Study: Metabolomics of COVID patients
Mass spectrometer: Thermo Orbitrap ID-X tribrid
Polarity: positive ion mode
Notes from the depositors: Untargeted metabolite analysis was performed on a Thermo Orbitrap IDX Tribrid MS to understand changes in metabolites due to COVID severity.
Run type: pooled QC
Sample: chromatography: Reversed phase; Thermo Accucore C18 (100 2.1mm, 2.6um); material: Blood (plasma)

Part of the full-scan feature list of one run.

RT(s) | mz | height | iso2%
701 | 370.2566 | 2.3e5 | -
701 | 277.0054 | 1.6e5 | -
701 | 183.1014 | 1.5e5 | -
702 | 106.9639 | 1.3e6 | -
702 | 101.0962 | 1.1e6 | -
702 | 307.1687 | 1.0e6 | -
702 | 118.9638 | 8.2e5 | -
702 | 232.9855 | 4.0e5 | -
702 | 367.9912 | 2.5e5 | -
702 | 409.2925 | 2.4e5 | -
702 | 216.9112 | 1.8e5 | -
702 | 202.9320 | 1.7e5 | -
702 | 116.9885 | 1.5e5 | -
702 | 169.0859 | 2.8e5 | -
702 | 390.0745 | 1.7e5 | -
703 | 73.0650 | 9.7e5 | -
705 | 384.6894 | 1.7e5 | -
706 | 285.6752 | 3.8e5 | -
706 | 286.6363 | 3.6e5 | -
706 | 278.1701 | 3.5e5 | -
706 | 439.8021 | 2.9e5 | -
706 | 173.5367 | 2.6e5 | -
706 | 431.8133 | 1.5e5 | -
706 | 275.6331 | 5.0e5 | -
706 | 580.2920 | 2.6e5 | -
706 | 260.6567 | 2.4e5 | -
706 | 534.2952 | 2.3e5 | -
706 | 517.3096 | 2.2e5 | -
706 | 294.6438 | 2.1e5 | -
707 | 275.6712 | 2.0e6 | -
707 | 524.2994 | 1.0e6 | -
707 | 285.6385 | 8.2e5 | -
707 | 124.0846 | 2.3e5 | -
707 | 270.1449 | 2.0e5 | -
707 | 523.2994 | 2.0e5 | -
707 | 124.0859 | 1.8e5 | -
707 | 278.6673 | 1.7e5 | -
708 | 259.6580 | 1.7e6 | -
708 | 268.6634 | 1.6e6 | -
708 | 277.6311 | 7.7e5 | -
708 | 75.0443 | 3.3e5 | -
708 | 309.6232 | 2.6e5 | -
708 | 291.6183 | 2.3e5 | -
708 | 275.1346 | 2.2e5 | -
708 | 291.6844 | 1.8e5 | -
708 | 478.3285 | 2.2e5 | -
709 | 277.6687 | 9.6e5 | -
709 | 269.6433 | 4.0e5 | -
709 | 286.1403 | 3.1e5 | -
709 | 432.7945 | 2.6e5 | -
709 | 269.6621 | 2.5e5 | -
709 | 497.3644 | 1.8e5 | -
709 | 991.6707 | 1.7e5 | -
709 | 283.6600 | 3.2e5 | -
709 | 525.7988 | 3.0e5 | -
709 | 173.5352 | 2.6e5 | -
709 | 276.6740 | 1.6e5 | -
710 | 520.8334 | 3.5e5 | -
710 | 290.6389 | 1.8e5 | -
710 | 301.6345 | 1.5e5 | -
710 | 289.6411 | 5.1e5 | -
710 | 276.1347 | 2.5e5 | -
710 | 285.6793 | 2.4e5 | -
710 | 537.3076 | 2.3e5 | -
711 | 528.3208 | 1.0e6 | -
711 | 281.6713 | 3.3e5 | -
712 | 544.3374 | 1.6e6 | -
712 | 104.1071 | 4.9e5 | -
712 | 289.6600 | 4.3e5 | -
713 | 272.6660 | 9.5e5 | -
713 | 73.0650 | 8.8e5 | -
713 | 179.1066 | 1.6e5 | -
714 | 70.9806 | 1.1e6 | -
714 | 395.3129 | 2.0e5 | -
714 | 103.0060 | 1.1e6 | -
715 | 183.1014 | 1.6e5 | -
716 | 120.1020 | 1.2e6 | -
716 | 390.0746 | 2.3e5 | -
716 | 279.6470 | 2.1e5 | -
717 | 413.3242 | 2.2e5 | -
718 | 183.1014 | 1.8e5 | -
718 | 70.9806 | 1.2e6 | -
718 | 101.0101 | 1.6e5 | -
719 | 116.9878 | 1.8e5 | -
720 | 101.0962 | 1.1e6 | -
720 | 123.9827 | 1.5e5 | -
721 | 367.1726 | 1.8e5 | -
721 | 259.6496 | 1.9e5 | -
721 | 395.2951 | 1.8e5 | -
721 | 459.4171 | 1.6e5 | -
722 | 120.1020 | 1.2e6 | -
722 | 480.3449 | 7.3e5 | -
723 | 241.1047 | 2.0e5 | -
723 | 119.0856 | 1.5e5 | -
723 | 102.0093 | 1.2e6 | -
723 | 390.5749 | 1.6e5 | -
724 | 118.9638 | 9.5e5 | -
724 | 238.0789 | 2.1e5 | -
724 | 293.0541 | 2.0e5 | -
724 | 249.1097 | 2.0e5 | -
724 | 239.0762 | 1.9e5 | -
724 | 397.1832 | 1.7e5 | -
724 | 84.9615 | 1.6e5 | -
725 | 103.0062 | 1.1e6 | -
725 | 157.0835 | 1.5e5 | -
726 | 381.3162 | 1.5e5 | -
726 | 237.0793 | 1.2e6 | -
726 | 267.1204 | 5.0e5 | -
726 | 355.2520 | 4.1e5 | -
726 | 295.1517 | 3.2e5 | -
726 | 409.7828 | 2.6e5 | -
726 | 354.3365 | 2.5e5 | -
726 | 337.2351 | 1.8e5 | -
726 | 317.1208 | 1.7e5 | -
726 | 183.1013 | 1.6e5 | -
726 | 409.3108 | 1.5e5 | -
727 | 369.2311 | 9.0e5 | 9
727 | 371.3005 | 7.2e5 | -
727 | 323.2258 | 6.9e5 | -
727 | 373.2246 | 5.4e5 | 31
727 | 341.1985 | 3.5e5 | -
727 | 341.1570 | 2.5e5 | -
727 | 385.2797 | 2.3e5 | -
727 | 389.3111 | 2.3e5 | -
727 | 327.1415 | 2.0e5 | -
728 | 301.1412 | 8.4e5 | -
728 | 227.1254 | 2.4e5 | -
728 | 341.2363 | 2.3e5 | -
728 | 339.2741 | 2.2e5 | -
728 | 105.0398 | 7.1e5 | -
728 | 106.0864 | 2.4e5 | -
728 | 293.1361 | 2.2e5 | -
728 | 343.1939 | 1.7e5 | -
728 | 409.2197 | 1.5e5 | -
729 | 70.9806 | 1.2e6 | -
729 | 510.3556 | 8.8e5 | -
729 | 181.0835 | 5.5e5 | -
729 | 285.1310 | 3.2e5 | -
729 | 193.0471 | 2.7e5 | -
729 | 381.1883 | 2.0e5 | -
729 | 237.1461 | 1.9e5 | -
729 | 372.3032 | 1.7e5 | -
729 | 311.1832 | 1.6e5 | -
729 | 339.1778 | 1.6e5 | -
729 | 225.1098 | 3.4e5 | -
729 | 340.3573 | 1.6e5 | -
730 | 257.0744 | 2.9e5 | -
730 | 281.1361 | 2.7e5 | -
730 | 101.0101 | 2.6e5 | -
730 | 251.0890 | 1.6e5 | -
730 | 183.1015 | 1.6e5 | -
731 | 185.1148 | 4.0e5 | -
731 | 565.5669 | 2.2e5 | -
731 | 422.2942 | 1.7e5 | -
731 | 274.6549 | 1.7e5 | -
733 | 387.3469 | 2.8e5 | -
733 | 309.1675 | 1.9e5 | -
733 | 371.1011 | 1.8e5 | -
733 | 471.2993 | 1.5e5 | -
733 | 401.3415 | 2.5e5 | -
733 | 109.1013 | 1.7e5 | -
734 | 275.0435 | 3.6e5 | -
734 | 293.0982 | 2.1e5 | -
734 | 383.2040 | 2.0e5 | -
734 | 369.3361 | 1.6e5 | -
734 | 441.2975 | 1.4e6 | 6
734 | 116.9482 | 1.2e6 | -
734 | 101.0963 | 1.1e6 | -
734 | 419.3155 | 9.3e5 | -
734 | 269.0996 | 1.6e5 | -
735 | 120.1020 | 1.5e6 | -
735 | 70.9806 | 1.3e6 | -
735 | 478.3891 | 8.4e5 | -
735 | 130.1591 | 6.3e5 | -
735 | 91.9566 | 2.1e5 | -
735 | 180.1359 | 1.5e5 | -
736 | 118.9791 | 5.2e5 | -
736 | 312.3263 | 2.6e5 | -
737 | 120.1020 | 1.6e6 | -
737 | 265.1047 | 2.8e5 | -
738 | 73.0650 | 8.1e5 | -
738 | 399.1989 | 1.7e5 | -
739 | 173.0785 | 5.2e5 | -
739 | 106.9639 | 1.3e6 | -
739 | 118.9638 | 9.4e5 | -
739 | 232.9855 | 6.4e5 | -
739 | 339.1414 | 2.1e5 | -
740 | 237.1098 | 7.4e5 | -
740 | 239.1254 | 3.7e5 | -
741 | 169.0859 | 2.9e5 | -
741 | 283.1517 | 1.9e5 | -
741 | 255.1203 | 1.6e5 | -
741 | 70.9806 | 1.4e6 | -
741 | 260.6573 | 2.8e5 | -
741 | 273.6652 | 1.9e5 | -
741 | 130.9652 | 1.6e5 | -
742 | 482.3605 | 7.0e5 | -
742 | 508.3761 | 3.9e5 | -
742 | 337.1622 | 1.9e5 | -
743 | 381.2974 | 1.1e6 | -
743 | 277.1412 | 1.6e5 | -
743 | 193.0835 | 4.4e5 | -
744 | 299.1467 | 2.7e5 | -
744 | 343.1727 | 2.6e5 | -
744 | 225.0734 | 2.1e5 | -
745 | 283.1153 | 3.4e5 | -
746 | 70.9806 | 1.5e6 | -
746 | 323.1466 | 2.8e5 | -
746 | 267.2683 | 2.3e5 | -
746 | 191.0679 | 2.2e5 | -
746 | 130.9651 | 1.7e5 | -
746 | 136.0216 | 1.5e5 | -
747 | 382.3008 | 3.3e5 | -
747 | 233.1133 | 3.2e5 | -
747 | 102.0915 | 2.4e5 | -
747 | 247.0926 | 1.6e5 | -
747 | 151.0451 | 2.3e5 | -
748 | 253.1411 | 3.2e5 | -
748 | 183.0628 | 4.8e5 | -
748 | 311.1467 | 2.9e5 | -
748 | 195.0991 | 2.3e5 | -
748 | 351.1778 | 1.6e5 | -
749 | 88.9534 | 5.5e5 | -
749 | 88.0759 | 2.9e5 | -
749 | 294.9199 | 2.5e5 | -
749 | 87.0293 | 2.2e5 | -
750 | 104.1071 | 2.5e5 | -
750 | 161.0295 | 2.2e5 | -
750 | 215.0527 | 1.6e5 | -
750 | 213.1097 | 1.5e5 | -
751 | 298.6923 | 5.1e5 | -
751 | 183.1015 | 2.0e5 | -
751 | 116.9884 | 1.7e5 | -
752 | 104.9482 | 7.4e5 | -
752 | 290.6680 | 6.6e5 | -
752 | 273.6739 | 4.0e5 | -
752 | 291.6469 | 1.8e5 | -
752 | 546.3531 | 9.1e5 | -
752 | 282.6792 | 3.3e5 | -
752 | 291.6845 | 1.7e5 | -
752 | 323.6389 | 1.5e5 | -
753 | 73.0650 | 7.7e5 | -
753 | 289.6870 | 4.0e5 | -
753 | 313.9569 | 2.6e5 | -
753 | 86.9559 | 2.2e5 | -
753 | 302.1445 | 1.8e5 | -
753 | 450.3576 | 1.5e5 | -
754 | 70.9806 | 1.8e6 | -
754 | 102.0094 | 1.5e6 | -
754 | 120.9593 | 4.8e5 | -
754 | 209.0785 | 4.0e5 | -
754 | 267.0327 | 2.4e5 | -
754 | 290.6491 | 2.3e5 | -
754 | 307.1518 | 1.7e5 | -
755 | 73.0650 | 8.0e5 | -
755 | 355.1727 | 1.7e5 | -
756 | 253.1047 | 4.2e5 | -
756 | 116.9879 | 2.8e5 | -
756 | 413.2661 | 2.3e5 | -
756 | 88.9912 | 2.2e5 | -
756 | 281.0485 | 2.2e5 | -
756 | 173.0288 | 1.9e5 | -
757 | 129.0034 | 2.6e5 | -
757 | 130.9652 | 1.7e5 | -
757 | 536.1653 | 4.0e5 | 25
758 | 279.1204 | 2.0e5 | -
759 | 541.1208 | 2.3e5 | -
759 | 519.1388 | 1.5e5 | -
759 | 106.9639 | 1.4e6 | -
759 | 134.0354 | 9.6e5 | -
759 | 89.9612 | 5.1e5 | -
759 | 537.5354 | 3.0e5 | -
760 | 88.9912 | 2.5e5 | -
760 | 559.5173 | 2.2e5 | -
760 | 118.9549 | 2.0e5 | -
760 | 130.9651 | 1.9e5 | -
761 | 239.0890 | 2.9e5 | -
762 | 106.9639 | 1.4e6 | -
762 | 68.9824 | 6.7e5 | -
762 | 353.1570 | 1.7e5 | -
762 | 295.1153 | 2.0e5 | -
762 | 273.0395 | 1.6e5 | -
763 | 103.0061 | 1.7e6 | -
764 | 135.0322 | 1.0e6 | -
764 | 73.0650 | 9.3e5 | -
764 | 86.9559 | 2.4e5 | -
764 | 107.0374 | 1.7e5 | -
765 | 251.1254 | 3.1e5 | -
765 | 183.1014 | 2.0e5 | -
765 | 167.0679 | 1.7e5 | -
765 | 394.3468 | 3.1e5 | -
765 | 327.1780 | 2.8e5 | -
765 | 158.0964 | 2.2e5 | -
766 | 205.9877 | 3.7e5 | -
766 | 449.3601 | 2.3e5 | -
768 | 116.9595 | 4.7e5 | -
769 | 116.9482 | 1.4e6 | -
769 | 102.1279 | 3.3e5 | -
769 | 297.1310 | 2.9e5 | -
769 | 112.1122 | 2.2e5 | -
771 | 143.9590 | 2.3e5 | -
771 | 357.1884 | 1.9e5 | -
772 | 211.0941 | 5.4e5 | -
772 | 216.9112 | 2.6e5 | -
772 | 340.3574 | 1.6e5 | -
772 | 430.3760 | 1.8e5 | -
774 | 73.0650 | 8.8e5 | -
774 | 118.9436 | 5.0e5 | -
774 | 437.3600 | 4.9e5 | -
775 | 469.3651 | 5.0e5 | -
775 | 429.3725 | 5.0e5 | -
775 | 209.1148 | 2.1e5 | -
775 | 223.0941 | 4.6e5 | -
775 | 269.1360 | 2.9e5 | -
775 | 271.1153 | 2.4e5 | -
775 | 245.0333 | 1.5e5 | -
776 | 307.1687 | 1.2e6 | -
776 | 392.2822 | 2.3e5 | -
776 | 183.1016 | 1.9e5 | -
776 | 761.5876 | 1.5e5 | -
778 | 130.9652 | 2.6e5 | -
778 | 86.9559 | 2.3e5 | -
779 | 168.9803 | 7.5e5 | -
780 | 103.0069 | 1.8e5 | -
780 | 338.3419 | 1.6e5 | -
780 | 171.1492 | 3.1e5 | -
781 | 74.0966 | 3.8e5 | -
782 | 197.0784 | 3.2e5 | -
782 | 291.0211 | 2.8e5 | -
782 | 760.5842 | 3.5e5 | -
782 | 537.3948 | 3.2e5 | -
782 | 277.0055 | 2.2e5 | -
783 | 399.7696 | 1.3e6 | -
784 | 144.9921 | 3.1e5 | -
785 | 88.9912 | 3.5e5 | -
785 | 86.9559 | 2.5e5 | -
787 | 391.7808 | 3.5e5 | -
789 | 316.5563 | 2.0e5 | -
789 | 76.9534 | 1.5e5 | -
789 | 130.9653 | 2.9e5 | -
789 | 139.0753 | 1.5e5 | -
790 | 191.9721 | 1.7e5 | -
790 | 177.0071 | 1.6e5 | -
791 | 144.9809 | 1.0e6 | -
791 | 149.0121 | 2.0e6 | -
791 | 101.0963 | 1.1e6 | -
791 | 202.9319 | 1.9e5 | -
791 | 371.1011 | 1.7e5 | -
792 | 258.9948 | 7.4e5 | -
792 | 610.1839 | 7.1e5 | 29
792 | 316.0561 | 5.0e5 | -
792 | 118.9820 | 2.2e5 | -
792 | 593.1575 | 2.1e5 | -
792 | 237.0794 | 3.0e5 | -
792 | 308.1721 | 1.9e5 | -
793 | 163.9767 | 1.8e5 | -
793 | 317.0548 | 1.8e5 | -
794 | 134.9965 | 1.1e6 | -
794 | 102.9704 | 6.8e5 | -
794 | 230.9663 | 2.4e5 | -
794 | 86.9559 | 2.9e5 | -
795 | 116.9483 | 1.1e6 | -
795 | 424.7775 | 5.0e5 | -
795 | 88.0840 | 4.0e5 | -
795 | 423.2635 | 2.3e5 | -
795 | 616.1397 | 1.5e5 | -
797 | 422.7618 | 4.9e5 | -
799 | 615.1392 | 2.5e5 | -
799 | 385.2801 | 1.8e5 | -
800 | 106.9639 | 1.3e6 | -
800 | 88.1123 | 1.8e5 | -
800 | 173.5354 | 1.9e5 | -
801 | 139.0754 | 1.9e5 | -
803 | 116.9879 | 3.9e5 | -
805 | 425.2791 | 2.9e5 | -
805 | 122.9749 | 7.6e5 | -
805 | 159.9822 | 4.3e5 | -
805 | 88.9912 | 3.4e5 | -
805 | 162.9914 | 2.0e5 | -
806 | 73.0650 | 8.0e5 | -
806 | 148.0968 | 3.4e5 | -
806 | 115.0755 | 2.1e5 | -
807 | 740.5453 | 1.5e5 | -
808 | 130.9652 | 2.9e5 | -
810 | 73.0650 | 9.5e5 | -
810 | 102.0094 | 1.5e6 | -
810 | 118.9639 | 9.8e5 | -
810 | 139.0753 | 1.5e5 | -
811 | 159.1128 | 2.4e5 | -
812 | 379.2887 | 2.5e5 | -
812 | 116.9832 | 1.6e5 | -
812 | 173.9615 | 3.3e5 | -
812 | 411.7650 | 2.8e5 | -
813 | 363.2757 | 1.6e5 | -
814 | 174.1277 | 2.3e5 | -
814 | 703.5743 | 4.4e5 | -
814 | 325.1623 | 3.1e5 | -
815 | 116.9483 | 1.1e6 | -
815 | 782.5684 | 3.2e5 | -
816 | 402.7730 | 4.3e5 | -
